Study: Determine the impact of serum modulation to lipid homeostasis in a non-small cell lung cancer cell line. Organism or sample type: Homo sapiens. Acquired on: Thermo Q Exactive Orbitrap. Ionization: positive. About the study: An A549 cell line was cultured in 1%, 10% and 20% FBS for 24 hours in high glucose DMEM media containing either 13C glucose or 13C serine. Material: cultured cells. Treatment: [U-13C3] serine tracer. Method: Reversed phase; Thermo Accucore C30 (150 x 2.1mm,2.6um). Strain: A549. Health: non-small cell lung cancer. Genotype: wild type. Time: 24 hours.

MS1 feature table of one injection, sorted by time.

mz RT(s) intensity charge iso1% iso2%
236.221 1104 1.0e5 - - -
1149.849 1104 4.2e5 2 125 -
889.579 1104 3.6e5 - - -
1298.095 1104 3.4e5 1 100 106
984.253 1104 3.0e5 - - -
917.663 1104 2.9e5 - - -
690.194 1104 2.7e5 - - -
1134.338 1104 2.2e5 - - -
332.330 1104 1.1e5 - - -
629.549 1105 6.3e5 1 41 -
783.066 1105 6.1e5 - - -
760.227 1105 3.2e5 - - -
758.598 1105 1.7e5 - - -
264.268 1105 1.2e5 - - -
1162.354 1105 6.9e5 - - -
731.541 1105 4.0e5 - - -
790.586 1105 3.4e5 - - -
617.465 1105 3.2e5 - - -
523.518 1105 3.0e5 - - -
588.352 1105 1.6e5 - - -
773.079 1106 7.2e5 - - -
765.594 1106 5.8e5 - - -
1163.858 1106 4.1e5 - - -
800.545 1106 3.9e5 - - -
807.605 1106 2.4e5 - - -
590.227 1106 1.6e5 - - -
802.622 1107 6.8e5 - - -
220.057 1107 5.1e5 - - -
760.849 1107 4.0e5 1 60 -
1157.901 1107 3.6e5 - - -
760.024 1107 3.2e5 - - -
913.648 1107 3.0e5 - - -
220.060 1107 1.8e5 - - -
219.282 1107 1.4e5 - - -
759.074 1107 6.9e5 - - -
998.681 1107 5.7e5 - - -
756.591 1107 4.3e5 - - -
760.327 1107 4.0e5 - - -
761.146 1107 3.9e5 - - -
585.522 1107 3.4e5 - - -
762.409 1107 3.1e5 - - -
844.535 1107 2.2e5 - - -
744.852 1107 2.0e5 - - -
220.841 1108 3.0e5 - - -
512.379 1108 1.7e5 - - -
202.259 1108 1.4e5 - - -
271.312 1108 1.9e5 - - -
570.571 1109 4.3e5 - - -
760.224 1109 2.8e5 - - -
240.109 1109 1.6e5 - - -
535.557 1109 1.4e5 - - -
1331.154 1109 6.5e5 1 77 -
773.079 1109 6.3e5 - - -
1141.374 1109 3.9e5 - - -
1189.877 1109 3.0e5 - - -
552.560 1109 2.4e5 - - -
201.605 1109 1.9e5 - - -
712.524 1110 6.3e5 1 58 -
916.658 1110 4.3e5 - - -
1357.168 1110 2.2e5 - - -
652.536 1110 2.1e5 - - -
999.684 1111 3.0e5 - - -
1166.882 1111 3.0e5 - - -
760.810 1111 2.9e5 - - -
851.555 1111 2.6e5 - - -
1177.377 1111 6.2e5 2 127 -
796.075 1111 5.7e5 - - -
1175.361 1111 5.1e5 1 106 -
806.605 1111 4.7e5 - - -
492.440 1111 4.4e5 1 47 -
614.446 1111 3.3e5 - - -
814.534 1111 3.3e5 - - -
783.634 1111 3.3e5 - - -
593.560 1111 2.0e5 - - -
201.607 1111 9.3e4 - - -
396.295 1112 4.0e5 - - -
202.256 1112 3.9e5 - - -
651.533 1112 3.4e5 - - -
876.567 1112 2.9e5 - - -
559.423 1112 2.8e5 - - -
1188.368 1112 2.2e5 2 192 -
809.082 1112 2.0e5 - - -
626.659 1112 1.3e5 - - -
694.528 1112 6.3e5 - - -
797.589 1112 5.4e5 2 98 -
521.438 1112 3.9e5 - - -
766.537 1112 3.1e5 - - -
1190.383 1112 2.7e5 - - -
866.580 1112 1.8e5 - - -
568.077 1112 1.5e5 - - -
600.467 1112 1.3e5 - - -
380.240 1112 1.2e5 - - -
644.492 1112 9.5e4 - - -
888.441 1113 1.8e5 - - -
281.050 1113 1.3e5 - - -
322.076 1113 1.2e5 - - -
1097.634 1113 2.9e5 - - -
922.288 1113 2.0e5 - - -
1190.887 1113 1.9e5 - - -
728.601 1113 1.9e5 - - -
612.162 1113 1.8e5 - - -
512.378 1113 1.3e5 - - -
704.521 1113 1.2e5 - - -
756.592 1114 6.8e5 1 45 -
624.235 1114 4.4e5 1 62 -
807.572 1114 2.8e5 - - -
501.381 1114 2.3e5 - - -
695.531 1114 2.2e5 - - -
508.019 1114 2.0e5 - - -
551.503 1114 1.8e5 - - -
564.534 1114 1.5e5 - - -
604.347 1114 1.5e5 - - -
372.318 1114 1.1e5 - - -
690.543 1114 1.3e5 - - -
322.294 1114 1.2e5 - - -
743.531 1115 2.6e5 - - -
810.093 1115 2.3e5 - - -
582.508 1115 1.5e5 - - -
704.210 1115 1.4e5 - - -
920.619 1116 3.2e5 - - -
642.323 1116 3.1e5 - - -
818.425 1116 2.7e5 - - -
791.590 1116 2.3e5 - - -
1143.850 1116 1.9e5 - - -
821.585 1116 1.9e5 - - -
470.258 1116 1.4e5 - - -
505.508 1116 1.2e5 - - -
757.621 1116 6.0e5 1 47 -
797.082 1116 3.4e5 - - -
525.273 1116 2.3e5 - - -
672.487 1116 2.2e5 - - -
620.565 1116 2.1e5 - - -
865.641 1116 1.9e5 - - -
1146.326 1116 1.5e5 - - -
556.441 1116 1.4e5 - - -
417.729 1116 1.3e5 - - -
850.250 1117 1.8e5 - - -
858.598 1117 5.7e5 1 46 -
609.523 1117 4.0e5 - - -
802.571 1117 3.0e5 1 55 -
848.556 1117 2.9e5 1 51 -
847.637 1117 2.1e5 - - -
698.357 1117 2.0e5 - - -
782.508 1117 2.0e5 - - -
399.250 1117 1.6e5 - - -
248.058 1117 1.2e5 - - -
917.661 1117 1.1e5 - - -
761.221 1118 2.9e5 - - -
807.606 1118 2.3e5 - - -
848.614 1118 1.6e5 - - -
756.494 1118 1.3e5 - - -
972.248 1118 1.0e5 - - -
788.515 1118 3.8e5 - - -
822.624 1118 2.5e5 - - -
819.374 1118 1.7e5 - - -
549.535 1119 9.1e4 - - -
846.635 1120 3.3e5 - - -
704.576 1120 2.1e5 - - -
749.529 1120 1.6e5 - - -
908.620 1120 2.9e5 1 52 43
585.523 1120 2.6e5 - - -
863.675 1120 1.2e5 - - -
806.567 1121 2.2e5 - - -
861.668 1121 1.4e5 - - -
538.162 1121 1.2e5 - - -
538.285 1121 1.1e5 - - -
666.637 1121 3.0e5 - - -
744.206 1121 2.6e5 1 73 -
714.542 1122 6.0e5 1 52 -
606.554 1122 4.6e5 - - -
784.640 1122 1.1e5 - - -
380.241 1122 1.0e5 - - -
798.626 1123 4.9e5 - - -
806.508 1123 3.1e5 1 42 -
816.627 1123 2.1e5 - - -
522.507 1123 1.9e5 - - -
570.508 1123 1.6e5 - - -
1148.323 1123 1.5e5 - - -
443.340 1123 1.4e5 - - -
780.213 1123 1.2e5 - - -
631.565 1123 1.1e5 - - -
540.534 1124 5.8e5 1 48 -
707.541 1124 2.6e5 - - -
341.304 1124 2.1e5 - - -
808.517 1124 1.7e5 - - -
828.641 1124 4.0e5 - - -
688.201 1124 3.6e5 - - -
908.237 1124 2.0e5 - - -
698.358 1124 1.7e5 - - -
607.391 1124 1.5e5 - - -
1008.658 1124 1.3e5 - - -
924.269 1124 1.3e5 - - -
597.524 1124 1.2e5 - - -
588.353 1124 1.1e5 - - -
778.232 1124 1.1e5 - - -
572.488 1124 1.0e5 - - -
812.517 1125 4.0e5 1 60 88
324.201 1125 2.2e5 - - -
653.549 1125 2.0e5 - - -
662.592 1125 1.5e5 - - -
